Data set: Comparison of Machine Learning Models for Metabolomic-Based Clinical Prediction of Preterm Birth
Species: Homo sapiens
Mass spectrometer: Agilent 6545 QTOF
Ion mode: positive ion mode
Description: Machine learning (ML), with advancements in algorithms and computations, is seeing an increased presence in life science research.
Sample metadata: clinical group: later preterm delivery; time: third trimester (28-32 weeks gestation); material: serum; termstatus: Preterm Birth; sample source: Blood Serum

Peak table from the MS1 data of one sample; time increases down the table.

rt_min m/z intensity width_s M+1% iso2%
6.94 162.086 8.0e2 5 - -
6.95 241.119 3.4e3 3 - -
6.95 135.080 2.1e3 4 - -
6.95 107.086 1.7e3 5 - -
6.95 180.174 1.1e3 3 - -
6.95 282.137 8.9e2 4 - -
6.95 433.239 9.7e2 7 36 -
6.96 339.176 2.4e3 5 15 -
6.96 223.094 1.4e3 4 - -
6.96 251.161 4.9e3 11 - -
6.96 423.197 3.1e3 4 23 -
6.97 158.153 1.6e3 4 - -
6.98 331.207 1.6e3 4 - -
6.98 279.038 1.6e3 4 - -
6.98 217.046 1.5e3 4 - -
6.98 283.114 1.1e3 5 - -
6.98 355.207 8.2e2 4 - -
6.98 163.038 2.7e3 4 - -
6.98 255.156 1.2e3 6 - -
6.98 270.962 1.1e3 4 - -
6.99 277.132 1.7e3 3 - -
6.99 268.965 1.5e3 3 - -
6.99 316.247 1.8e3 3 20 -
6.99 252.159 1.1e3 4 - -
7.00 193.120 4.4e3 7 - -
7.00 263.135 3.2e3 3 - -
7.00 337.161 6.9e3 4 14 -
7.00 161.552 1.1e3 3 - -
7.01 324.213 1.0e3 3 - -
7.01 276.156 8.3e2 4 - -
7.01 308.211 8.1e2 4 - -
7.02 364.164 1.2e3 4 - -
7.02 264.112 9.5e2 4 - -
7.03 253.140 3.3e3 5 12 -
7.03 186.956 9.7e2 60 - -
7.03 209.151 9.4e2 7 - -
7.03 295.114 2.0e3 3 14 -
7.03 169.086 1.3e3 11 - -
7.03 91.504 1.2e3 43 - -
7.04 337.199 1.9e3 5 23 -
